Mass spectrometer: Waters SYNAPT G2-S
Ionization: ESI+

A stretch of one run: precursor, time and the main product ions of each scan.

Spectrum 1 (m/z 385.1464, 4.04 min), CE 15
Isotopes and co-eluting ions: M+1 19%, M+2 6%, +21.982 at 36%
Very strong: 198.0089,209.1199
Strong: 105.0738,137.0593,149.0976,151.1089,163.1128,173.9765,177.0869,187.0448,210.0925,233.0460,245.9722,266.1047,267.0610,307.1166,314.2456
Medium: 121.9741,126.9515,148.9463,156.0930,161.0601,164.0024,208.1551,208.9283,224.0298,237.0911,261.8514

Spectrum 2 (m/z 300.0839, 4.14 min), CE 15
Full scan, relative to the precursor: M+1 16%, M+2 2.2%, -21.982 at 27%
Very strong: 153.0206
Strong: 117.0345,122.0139,128.0308,130.0777,143.0831,173.0552,184.9891,192.0083,195.1131,203.1509,215.0033,236.1105,296.8987
Medium: 132.0876,138.9855,154.8689,180.0793,188.0277,189.9671,194.9118,197.0792,209.8771,215.0826,223.0986,229.0927,245.1162,294.7569

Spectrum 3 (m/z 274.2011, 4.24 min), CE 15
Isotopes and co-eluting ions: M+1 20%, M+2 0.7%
Very strong: 144.1021
Strong: 128.8748,140.8748,142.0747,149.9054,185.0255,186.1038,186.9956,193.0396,193.0589,215.1254,239.9719
Medium: 109.0810,121.0325,122.0983,123.0014,128.8696,133.9111,145.0680,151.0809,158.0997,165.0705,169.9740,174.8880,211.1781,230.0744,255.2120,264.8032

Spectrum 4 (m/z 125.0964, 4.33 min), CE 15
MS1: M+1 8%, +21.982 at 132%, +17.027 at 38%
Very strong: 101.0402

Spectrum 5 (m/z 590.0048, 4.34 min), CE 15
Very strong: 123.0526,131.9798,273.0650,276.1010,279.0969,293.1386,293.1476,319.0024,319.1579,332.3363
Strong: 107.0865,140.9844,147.9982,168.0680,196.0423,239.0818,255.1185,264.0587,274.0675,285.1300,291.0977,294.1568,359.1606,385.1200,411.1629,418.1913,446.2410,458.0732

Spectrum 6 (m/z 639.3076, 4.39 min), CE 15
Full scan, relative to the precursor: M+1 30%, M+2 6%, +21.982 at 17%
Very strong: 293.1471
Medium: 294.1505,369.1512
Weak: 151.0474,169.0600,193.1206,249.1450,276.1216,295.1501,313.1357,370.1549

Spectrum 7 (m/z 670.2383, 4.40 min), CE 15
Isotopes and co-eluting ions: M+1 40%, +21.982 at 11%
Very strong: 280.0862,298.0957
Strong: 210.0106,281.0914
Medium: 128.0068,136.9928,154.0179,155.9970,156.9901,174.0042,182.0127,185.0001,221.0407,224.1384,253.0934,281.0743,281.0995,293.1493,298.1052,299.1025,332.1321,342.0908,393.0733,404.0927,410.9406,490.0283,497.2308,627.2520

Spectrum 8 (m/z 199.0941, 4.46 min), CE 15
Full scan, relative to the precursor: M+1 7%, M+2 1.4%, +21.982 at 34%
Very strong: 115.0546,117.0725,131.0533
Strong: 105.0694,116.0641,132.9726,169.0643
Medium: 114.0363,117.9349,119.9331,120.9752,121.9535,128.0634,129.0559,141.0681,147.0252,151.9926,171.0827

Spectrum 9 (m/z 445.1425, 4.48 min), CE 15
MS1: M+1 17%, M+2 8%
Very strong: 273.1080
Medium: 120.0850,128.0572,130.9922,137.0618,138.0630,146.0605,171.0511,177.1272,199.9077,207.1032,209.0863,212.9343,224.0523,230.0874,233.1121,233.1195,237.0766,245.9473,251.0990,268.8975,283.0588,296.3367,296.8158,303.1677,370.1321,430.2947,432.2767

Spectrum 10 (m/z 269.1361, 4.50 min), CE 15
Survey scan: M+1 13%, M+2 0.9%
Very strong: 129.9622,146.8085
Strong: 114.8493,128.0028,130.0833,131.0835,132.9022,135.9038,144.1020,155.0833,164.0530,167.9348,172.8400,190.1477,199.1112,200.0439,205.1251,208.8399,217.0262,224.7534,225.0909,226.1185,227.1220,234.7864,237.2690,237.7478,264.9615,266.0044

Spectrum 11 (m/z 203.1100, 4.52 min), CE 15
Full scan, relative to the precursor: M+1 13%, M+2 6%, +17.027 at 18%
Very strong: 133.0665
Strong: 102.9450,108.0886,110.9748,119.9561,125.0979,128.0612,131.0481,131.0852,143.1222,152.9871,157.1000,192.0945

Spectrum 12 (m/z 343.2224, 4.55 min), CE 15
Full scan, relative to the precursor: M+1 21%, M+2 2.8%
Very strong: 343.2230
Medium: 112.0378,114.0874,120.9300,132.9076,140.1084,144.1016,157.8152,164.0555,164.1070,182.1170,197.0726,232.8575,259.7486,267.3250,281.0019,282.9792,284.1449,292.1512,295.7637,300.2370,313.3803,319.9431
Weak: 107.9290,287.8977,290.0473,314.8891,331.0120

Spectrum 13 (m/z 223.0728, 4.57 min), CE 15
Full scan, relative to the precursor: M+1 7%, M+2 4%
Very strong: 164.9710,190.9985
Strong: 100.9682,112.9944,117.0583,132.9032,133.0115,135.1037,138.1360,144.9952,147.1179,148.0536,151.9233,169.0851,173.0465,209.0057,223.0760
Medium: 162.9713

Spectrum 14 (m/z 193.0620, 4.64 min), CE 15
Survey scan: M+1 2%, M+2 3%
Very strong: 107.0487,131.0555,165.0714,167.0830,180.0946
Strong: 107.9576,111.0440,131.0496,135.0495,136.9325,154.9946,178.0787

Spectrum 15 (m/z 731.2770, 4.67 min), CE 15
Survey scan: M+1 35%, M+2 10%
Very strong: 475.0952,606.0162,668.9361,724.3320
Strong: 164.9329,167.0391,191.0715,279.0914,316.6950,362.1061,369.1686,376.7668,385.1405,439.2629,453.0005,456.9406,473.1102,518.0225,522.9299,532.9556,555.2535,556.2393,557.4982,573.1661,635.4287,637.8439,647.7294,693.8554

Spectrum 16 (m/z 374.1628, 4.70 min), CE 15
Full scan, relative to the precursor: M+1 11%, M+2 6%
Very strong: 129.0688,173.1312,210.0956,266.9896,322.1039,347.3206
Strong: 105.0673,105.0715,106.0642,110.0133,113.0590,124.0303,137.0605,142.0767,195.1181,196.9459,225.9804,254.9497,258.1573,263.7710,265.0772,276.7231,291.0641,295.7211,296.0933,317.1430,363.3225,374.1591

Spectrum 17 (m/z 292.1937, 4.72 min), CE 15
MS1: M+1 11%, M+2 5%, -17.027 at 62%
Very strong: 119.0872,135.1216,186.0648,189.0911,225.0726,229.1255,247.7877,277.0668
Strong: 105.0729,120.0588,120.0891,129.0219,141.0719,145.0637,146.1080,147.9976,158.0750,164.0725,170.0310,178.1339,192.0661,194.9070,199.1143,200.0239,208.7989,211.1486,219.0184,277.0616

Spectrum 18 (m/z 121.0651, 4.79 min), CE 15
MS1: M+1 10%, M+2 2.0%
Very strong: 118.0651

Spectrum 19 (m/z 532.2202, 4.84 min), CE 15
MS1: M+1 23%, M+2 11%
Very strong: 217.1588
Strong: 359.1132
Medium: 218.1621,235.1735,276.7547,298.0863,315.0868,329.0613,343.0816,360.1150,477.0686,532.2240
Weak: 123.0465,236.1717,298.8665,301.0616,329.0691,334.0896,341.1027,349.9553,389.2752,419.3794,460.9267,472.1557,473.1572,492.9808,508.1922,514.7946

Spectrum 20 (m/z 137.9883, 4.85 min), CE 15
Very strong: 100.9878,110.0846,115.0526,123.0271

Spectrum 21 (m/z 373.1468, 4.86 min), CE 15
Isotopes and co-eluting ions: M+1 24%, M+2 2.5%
Very strong: 166.0841,170.8858,181.0993,199.1175,239.0328,247.0704,293.1372,313.0692,367.9322
Strong: 117.0748,162.0936,163.0389,163.9554,165.1240,165.9704,176.9614,180.1373,190.0810,201.0565,203.0171,208.0700,246.0718,253.1397,265.0436,270.0590,287.0390,317.1388,356.8210

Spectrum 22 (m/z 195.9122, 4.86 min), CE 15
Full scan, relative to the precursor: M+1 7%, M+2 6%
Very strong: 142.0803
Strong: 104.9644,109.0996,111.0274,114.9492,128.0645,129.0707,133.8544,138.9550,138.9644,142.0762,179.0870
Medium: 139.0301,139.0774

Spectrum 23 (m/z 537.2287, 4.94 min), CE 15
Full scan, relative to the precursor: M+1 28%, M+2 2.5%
Very strong: 361.1971
Strong: 323.1139,343.1904
Medium: 206.8424,215.8816,232.0061,236.9880,245.9026,275.1304,283.8280,287.0885,292.0531,308.9759,322.0885,329.1392,342.1223,360.7611,362.1210,363.1743,364.0992,365.1642,369.1372,376.0796,386.0247,389.1227,426.1156,519.2839,537.2316

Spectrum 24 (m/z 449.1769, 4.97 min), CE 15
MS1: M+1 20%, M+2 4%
Very strong: 449.1769
Weak: 117.0702,123.0434,124.1379,125.0968,141.0719,145.0638,158.9905,169.1048,195.1193,205.1266,207.0699,257.1246,273.1108,273.7901,275.1625,276.1539,276.1652,277.1426,286.1190,306.0535,317.8497,320.1868,380.1729,394.1136,413.9379,417.9082,444.0494

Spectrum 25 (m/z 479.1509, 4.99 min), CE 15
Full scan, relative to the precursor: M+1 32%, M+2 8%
Very strong: 303.1203
Medium: 174.0660,177.0576,203.0659,232.0607,283.0877,285.1883,299.0025,303.1527,304.1219,304.1506,305.1259,307.1511,319.0611,359.0010,366.0399,479.1513
Weak: 133.0892,191.1442,206.0072,249.9927,303.2390,315.1570,318.0542,355.9660,372.1153,421.1770,440.1147

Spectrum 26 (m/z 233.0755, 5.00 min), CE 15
Very strong: 119.0852,132.9041,133.9128,149.9075,167.9182
Strong: 105.0695,124.0398,124.9987,130.0786,130.9117,130.9248,131.9153,133.0000,133.9023,137.0602,150.9659,152.9872,159.0692,160.0749,161.1280,174.8552,177.0225,181.9267,189.0929,191.0529,193.9203,217.0362,218.9278

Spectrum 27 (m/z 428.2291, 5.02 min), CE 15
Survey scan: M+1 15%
Very strong: 428.2291
Medium: 253.1421,255.1561,256.1584,306.0999
Weak: 128.1389,138.1042,154.0118,180.9934,193.0768,213.1096,214.9828,230.9996,235.1369,240.0372,263.8849,273.3192,278.7002,279.1747,297.0873,328.9742,377.2257,389.3889,390.2357,391.1931,396.2991,399.7310,413.1088

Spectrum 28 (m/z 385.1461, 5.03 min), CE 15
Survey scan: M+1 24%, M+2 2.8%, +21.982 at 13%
Very strong: 137.0962,163.1140,187.0861,191.1043,195.8252,205.2575,209.1143,230.9644,245.2052
Strong: 141.0139,165.0914,181.0322,186.8914,198.9695,201.0481,238.0571,244.8922,248.8704,252.2850,282.9408,284.7935,287.2318,291.1170,301.9742,302.8065,327.2182,335.0450,369.1322

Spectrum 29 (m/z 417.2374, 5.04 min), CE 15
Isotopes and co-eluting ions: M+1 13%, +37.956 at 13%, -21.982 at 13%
Very strong: 127.0799,152.0870,179.9410,239.1375,254.1143,257.1263,277.0426,390.2878
Strong: 106.0733,111.9603,157.0665,170.0954,171.9971,180.0566,182.1054,184.9905,209.0098,210.1243,231.8599,245.0819,255.0329,267.7755,275.8327,278.9655,311.1155,338.1407,342.9673,350.1389

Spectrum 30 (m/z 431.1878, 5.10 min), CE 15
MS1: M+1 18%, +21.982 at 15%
Very strong: 255.1577
Medium: 256.1605,431.1869
Weak: 101.0776,129.1587,142.0800,172.8550,188.2192,189.1244,189.1904,198.1593,206.0479,213.1072,214.1126,222.9373,223.0856,244.1773,252.9974,257.1123,276.2524,287.2997,297.1037,303.3430,304.7020,314.1924,365.0578,370.8374,387.3999

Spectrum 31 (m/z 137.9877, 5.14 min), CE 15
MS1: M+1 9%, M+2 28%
Very strong: 123.5590

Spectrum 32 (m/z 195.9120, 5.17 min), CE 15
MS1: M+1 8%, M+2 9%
Very strong: 190.8265
Strong: 105.0669,129.0316,136.9295,138.0667,138.9501,166.0703,166.0802,181.0995
Medium: 136.1274,156.9626

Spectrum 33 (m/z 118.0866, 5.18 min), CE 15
Very strong: 118.0853

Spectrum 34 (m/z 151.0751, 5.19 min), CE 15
Very strong: 132.0550

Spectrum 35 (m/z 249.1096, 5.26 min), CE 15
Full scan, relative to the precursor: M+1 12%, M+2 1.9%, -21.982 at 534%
Very strong: 149.9063
Strong: 132.9053,133.9022,150.9143,167.9169,190.9319
Medium: 106.0654,117.0726,132.9010,140.9862,147.9053,157.1031,169.9043,174.8769,178.0743,207.1505,214.2470,232.0429
Weak: 133.0289,134.9219,139.0378,149.1677,151.9249,155.0784,168.0424,168.9234,172.9341,186.2353

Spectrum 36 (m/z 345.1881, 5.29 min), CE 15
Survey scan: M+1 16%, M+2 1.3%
Very strong: 273.1662,345.1885
Medium: 274.1700
Weak: 119.0888,123.0591,148.8482,150.9842,151.1620,154.1967,166.0322,173.0945,175.1779,176.1076,181.1017,204.9769,215.1267,231.1827,231.9364,233.9679,255.9224,256.8999,267.8153,283.7055,290.1868,301.9855,333.9238,335.0504,342.8163

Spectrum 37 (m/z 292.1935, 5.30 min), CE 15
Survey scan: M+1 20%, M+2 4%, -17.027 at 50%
Very strong: 115.0547,119.0173,133.1004,135.1184,212.9035,222.1185,259.2065,290.2747
Strong: 107.0841,118.0596,119.0896,131.0521,131.0873,156.9944,161.1344,162.0906,166.0800,171.1187,189.1303,191.0392,191.0982,196.0863,199.0251,216.0300,239.0608,255.8865,262.3185,279.1534

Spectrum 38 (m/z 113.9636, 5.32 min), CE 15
Very strong: 107.0351

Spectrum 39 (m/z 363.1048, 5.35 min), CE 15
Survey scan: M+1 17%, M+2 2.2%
Very strong: 120.0975,121.9077,145.0284,149.0034,173.8641,188.0122,201.0590,208.2283,221.2515,237.0199,256.8472,262.1882,272.0507,292.8159,297.2879,308.2361,325.2022,340.1430,349.1305,361.3592
Strong: 136.9058,192.0178,239.9088,248.8283,248.8698,265.7271,267.1707,363.1066

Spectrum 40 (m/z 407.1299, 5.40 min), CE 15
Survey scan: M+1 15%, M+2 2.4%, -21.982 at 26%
Very strong: 233.1147
Strong: 141.0734
Medium: 105.0691,109.0997,117.0383,130.0882,136.0907,144.0784,148.9485,161.0463,163.0438,169.9666,204.0732,209.0580,231.0985,231.1371,233.0257,235.1394,246.0328,250.0303,256.9665,265.8046,266.0236,270.0411,287.1207,311.1853,314.0337,329.8008

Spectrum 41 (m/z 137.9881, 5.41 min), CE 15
Very strong: 115.0554

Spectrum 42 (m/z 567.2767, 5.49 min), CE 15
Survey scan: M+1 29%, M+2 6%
Very strong: 391.2441
Strong: 392.2472
Medium: 567.2714,567.2837
Weak: 109.0540,114.9566,242.0291,255.2060,268.1804,344.9564,347.1182,366.7887,366.8149,371.0116,384.7276,391.3046,393.2474,393.2537,394.1458,396.6735,407.2576,409.3396,431.9054,466.7387,510.8527,518.7957,520.2012,523.0854

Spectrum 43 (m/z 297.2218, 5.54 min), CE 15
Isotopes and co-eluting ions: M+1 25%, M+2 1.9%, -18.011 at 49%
Very strong: 134.9892,143.0872,145.0340,146.1055,165.0207,174.9053,213.0822,243.1357
Strong: 106.0642,106.9669,114.9679,125.9744,133.9024,138.0898,147.9950,156.9921,159.0005,168.0803,174.8628,175.0054,195.0735,205.1314,207.1160,239.0609,247.0670,251.1429,257.0527,259.1315

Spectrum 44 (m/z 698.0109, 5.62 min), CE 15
Very strong: 101.0240,126.8924,133.8578,141.0182,148.8508,159.1181,233.0877,262.1853,298.1082,318.1281,327.3232,398.3258,490.8522,514.5256,565.6201,605.6461,643.9954,665.4958,669.7593,670.5118,671.9922,673.2517,690.9978,694.2576
Strong: 249.1112,298.8944,473.2056,690.3478

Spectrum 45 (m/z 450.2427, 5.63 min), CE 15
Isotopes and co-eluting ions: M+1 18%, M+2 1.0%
Very strong: 277.1794,301.0976,397.9330,450.2372,450.2456
Strong: 107.0503,123.0444,166.9799,177.1679,190.9618,211.0441,229.0506,232.9892,273.1468,276.1593,277.1422,278.1171,324.1645,329.3772,348.8416,350.0710,382.8448,393.1477,415.8967,417.7795,430.8618,435.2583,447.4078

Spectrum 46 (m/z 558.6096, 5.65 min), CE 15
Very strong: 110.0709,120.0809,312.1192,393.1471,509.2073
Strong: 120.0850,121.0743,138.0644,144.1021,176.0835,178.0971,183.1169,197.0719,199.1213,234.9283,239.0531,258.1112,267.1215,334.9270,385.1637,389.2167,396.1682,414.9710,430.2271,437.7957,494.0654,526.8411,555.1788

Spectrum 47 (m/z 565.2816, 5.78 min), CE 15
Very strong: 389.2298
Strong: 389.2509,390.2339
Medium: 390.2545,565.2859
Weak: 199.0217,271.2072,331.2307,371.2141,371.2233,391.2300,391.2382,391.2555,431.2394,516.2838

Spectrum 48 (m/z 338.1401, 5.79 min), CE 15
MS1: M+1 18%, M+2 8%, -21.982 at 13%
Very strong: 317.3900
Strong: 112.9894,120.0449,132.0868,142.0765,157.0149,157.1058,159.0653,162.9424,167.0533,173.0526,185.0056,193.1006,200.0693,203.9991,204.0623,224.0728,247.0778,252.1239,256.0103,256.9920,261.9590,281.1979,305.1404,312.9659,319.2354,321.0547,338.1443

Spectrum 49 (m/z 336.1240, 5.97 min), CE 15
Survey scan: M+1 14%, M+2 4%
Very strong: 135.1165,175.0661,336.1250
Strong: 105.0695,111.0796,115.0533,121.1038,135.0404,143.0317,149.1310,170.0440,177.1238,181.0536,208.8811,268.1053,296.0486,297.1004,297.1288,312.9300
Medium: 147.0415,148.9217,162.0108,180.1040,185.0619,252.9796,275.1978,278.0935,314.9631

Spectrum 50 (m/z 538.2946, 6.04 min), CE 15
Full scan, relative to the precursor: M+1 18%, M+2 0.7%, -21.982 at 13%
Very strong: 538.2949
Weak: 99.9939,153.0678,157.0827,188.8266,216.1851,229.0862,237.9563,257.1828,276.1488,299.1931,300.3569,305.0660,333.0171,355.2795,365.2233,377.1229,390.3439,404.1288,434.4897,474.0276,483.7109,489.3574,494.6637,507.5327,515.6672,516.3750,523.7139

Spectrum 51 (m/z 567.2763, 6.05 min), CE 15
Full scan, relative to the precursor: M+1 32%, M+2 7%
Very strong: 567.2741
Strong: 391.2418,391.2501
Medium: 141.0190,365.3882,373.2340,389.2521,390.1222,391.2126,392.2404,392.2522,393.0860,395.2381,526.3121,557.7585
Weak: 120.9697,141.0678,186.0169,214.9893,227.0729,339.9212,392.1369,394.1566,436.3276,448.8760,480.5642,518.6174,546.7759
